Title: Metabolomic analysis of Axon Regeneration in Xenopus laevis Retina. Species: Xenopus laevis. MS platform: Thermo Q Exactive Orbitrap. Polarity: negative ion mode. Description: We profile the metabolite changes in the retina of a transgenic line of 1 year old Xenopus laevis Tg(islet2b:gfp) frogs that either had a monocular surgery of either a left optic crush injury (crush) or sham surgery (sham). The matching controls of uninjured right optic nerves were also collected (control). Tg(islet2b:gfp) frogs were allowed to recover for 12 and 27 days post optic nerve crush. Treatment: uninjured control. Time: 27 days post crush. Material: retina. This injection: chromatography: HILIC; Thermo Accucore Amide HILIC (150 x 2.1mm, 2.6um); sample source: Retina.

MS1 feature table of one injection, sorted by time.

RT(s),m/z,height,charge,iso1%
374,170.9435,1.1e4,-,-
374,124.0063,1.1e4,-,-
374,89.0231,1.0e4,-,-
374,316.9480,9.3e3,-,-
374,238.9315,8.6e3,-,-
374,196.9465,8.0e3,-,-
374,164.8353,7.3e3,-,-
374,134.8639,7.0e3,-,-
374,264.9346,6.7e3,-,-
374,130.0611,6.5e3,-,-
374,157.0109,6.4e3,-,-
374,127.0002,6.0e3,-,-
374,258.9159,5.3e3,-,-
374,215.0324,5.0e3,-,-
374,306.9193,4.5e3,-,-
374,332.9221,4.4e3,-,-
374,384.9357,4.4e3,-,-
374,82.9528,4.0e3,-,-
374,218.0931,4.0e3,-,-
374,129.9747,3.7e3,-,-
374,221.0526,3.7e3,-,-
374,118.9296,3.3e3,-,-
374,198.0491,3.2e3,-,-
374,194.9881,3.0e3,-,-
374,322.8933,2.7e3,-,-
374,210.0614,2.7e3,-,-
374,326.9036,2.6e3,-,-
374,400.9098,2.2e3,-,-
374,374.9068,2.2e3,-,-
374,266.0372,2.0e3,-,-
374,452.9233,2.0e3,-,-
374,296.8904,1.7e3,-,-
374,140.9851,1.5e3,-,-
375,208.0643,1.0e4,-,-
375,92.9268,3.5e3,-,-
375,789.4845,1.9e3,-,-
382,80.9735,1.7e4,-,-
383,180.9724,3.9e4,-,-
383,160.8413,2.9e4,-,-
383,102.9556,2.4e4,-,-
383,248.9604,1.8e4,-,-
383,89.0231,1.1e4,-,-
383,105.0181,1.0e4,-,-
383,170.8701,9.6e3,-,-
383,92.9267,5.8e3,-,-
383,82.9528,4.9e3,-,-
383,196.9464,4.6e3,-,-
383,218.0931,3.7e3,-,-
383,135.0288,2.8e3,-,-
383,136.8616,1.8e3,-,-
383,150.9406,1.5e3,-,-
383,87.7183,1.4e3,-,-
384,94.9238,2.9e3,-,-
388,132.8667,1.2e4,-,-
388,134.8639,7.9e3,-,-
388,157.0110,6.7e3,-,-
388,180.8989,5.6e3,-,-
388,326.9036,3.2e3,-,-
389,789.4371,1.7e3,-,-
392,172.0872,3.3e4,1,13
392,248.9605,2.3e4,-,-
392,164.8353,1.9e4,-,-
392,190.9279,1.8e4,-,-
392,128.9585,1.7e4,-,-
392,132.8668,1.4e4,-,-
392,170.8701,1.4e4,-,-
392,170.9435,1.4e4,-,-
392,208.0643,1.3e4,-,-
392,316.9480,1.0e4,-,-
392,238.9315,9.9e3,-,-
392,102.9556,9.1e3,-,-
392,172.8671,8.9e3,-,-
392,124.0063,7.5e3,-,-
392,180.8990,7.2e3,-,-
392,127.0002,6.8e3,-,-
392,196.9465,6.5e3,-,-
392,215.0324,5.6e3,-,-
392,189.9310,5.5e3,-,-
392,264.9346,5.3e3,-,-
392,258.9159,5.3e3,-,-
392,306.9193,4.8e3,-,-
392,384.9357,4.7e3,-,-
392,136.8621,4.4e3,-,-
392,137.0082,4.4e3,-,-
392,210.0613,4.2e3,-,-
392,158.8459,4.1e3,-,-
392,172.9406,4.1e3,-,-
392,248.8870,4.1e3,-,-
392,174.9554,3.9e3,-,-
392,146.9377,3.9e3,-,-
392,228.9026,3.5e3,-,-
392,204.9436,3.1e3,-,-
392,240.9287,3.0e3,-,-
392,257.9191,3.0e3,-,-
392,126.8799,3.0e3,-,-
392,262.9763,2.9e3,-,-
392,179.9021,2.8e3,-,-
392,254.9056,2.7e3,-,-
392,374.9068,2.5e3,-,-
392,330.9639,2.4e3,-,-
392,118.9296,2.3e3,-,-
392,225.0614,2.2e3,-,-
392,247.8902,1.9e3,-,-
392,119.9459,1.6e3,-,-
392,87.7188,1.6e3,-,-
393,160.8412,3.5e4,-,-
393,129.9747,3.4e3,-,-
393,217.0295,1.4e3,-,-
394,789.4525,1.4e3,-,-
400,80.9736,8.4e3,-,-
401,128.9585,1.2e4,-,-
401,230.8997,2.9e3,-,-
404,102.9556,2.2e4,-,-
404,92.0058,1.1e4,-,-
404,89.0231,9.4e3,-,-
404,82.9528,7.2e3,-,-
404,215.0324,5.8e3,-,-
404,94.9238,4.8e3,-,-
404,306.9193,3.9e3,-,-
404,172.9405,3.8e3,-,-
404,158.8459,3.4e3,-,-
404,84.9499,2.5e3,-,-
405,160.8412,3.4e4,-,-
405,104.9527,8.2e3,-,-
406,87.7186,1.6e3,-,-
407,87.7182,1.6e3,-,-
408,172.0873,2.6e4,-,-
408,190.9279,9.9e3,-,-
411,134.8639,7.1e3,-,-
411,258.9160,4.8e3,-,-
411,114.9887,2.2e3,-,-
411,107.9927,1.5e3,-,-
412,102.9556,2.1e4,-,-
412,105.0181,1.0e4,-,-
412,87.7142,1.7e3,-,-
416,164.8353,3.7e4,-,-
416,248.9604,2.7e4,-,-
416,170.8701,2.2e4,-,-
416,208.0642,2.0e4,-,-
416,102.9556,1.9e4,-,-
416,128.9585,1.9e4,-,-
416,170.9435,1.6e4,-,-
416,172.8671,1.6e4,-,-
416,238.9315,1.1e4,-,-
416,180.8989,1.0e4,-,-
416,258.9160,9.7e3,-,-
416,136.8621,8.1e3,-,-
416,104.9527,7.7e3,-,-
416,196.9464,7.4e3,-,-
416,210.0613,6.4e3,-,-
416,157.0109,6.1e3,-,-
416,204.9436,5.6e3,-,-
416,137.0081,5.5e3,-,-
416,146.9376,5.1e3,-,-
416,126.8799,4.7e3,-,-
416,182.8960,4.3e3,-,-
416,118.9296,4.2e3,-,-
416,179.9020,4.2e3,-,-
416,129.9747,4.1e3,-,-
416,228.9026,3.6e3,-,-
416,128.8770,3.5e3,-,-
416,330.9638,3.0e3,-,-
416,166.8324,2.9e3,-,-
416,230.8997,2.9e3,-,-
416,186.9175,2.6e3,-,-
416,254.9056,2.3e3,-,-
416,130.9565,2.2e3,-,-
416,171.8703,2.1e3,-,-
416,400.9095,1.5e3,-,-
416,140.9851,1.4e3,-,-
420,164.8353,2.3e4,-,-
420,132.8667,1.9e4,-,-
420,128.9585,1.5e4,-,-
420,170.9435,1.5e4,-,-
420,190.9278,1.4e4,-,-
420,89.0231,9.0e3,-,-
420,82.9528,7.9e3,-,-
420,92.9268,6.4e3,-,-
420,218.0931,4.3e3,-,-
420,94.9238,3.6e3,-,-
420,262.9762,3.0e3,-,-
420,84.9499,2.8e3,-,-
420,87.7166,1.5e3,-,-
423,105.0181,1.5e4,-,-
426,87.7175,1.9e3,-,-
426,87.7206,1.5e3,-,-
427,164.8353,3.8e4,-,-
427,132.8668,2.8e4,-,-
427,248.9604,2.5e4,-,-
427,170.8701,2.1e4,-,-
427,208.0642,2.1e4,-,-
427,80.9736,2.0e4,-,-
427,170.9434,1.9e4,-,-
427,134.8639,1.8e4,-,-
427,128.9585,1.8e4,-,-
427,102.9556,1.6e4,-,-
427,172.8671,1.3e4,-,-
427,238.9315,1.2e4,-,-
427,158.8458,8.1e3,-,-
427,82.9706,7.7e3,-,-
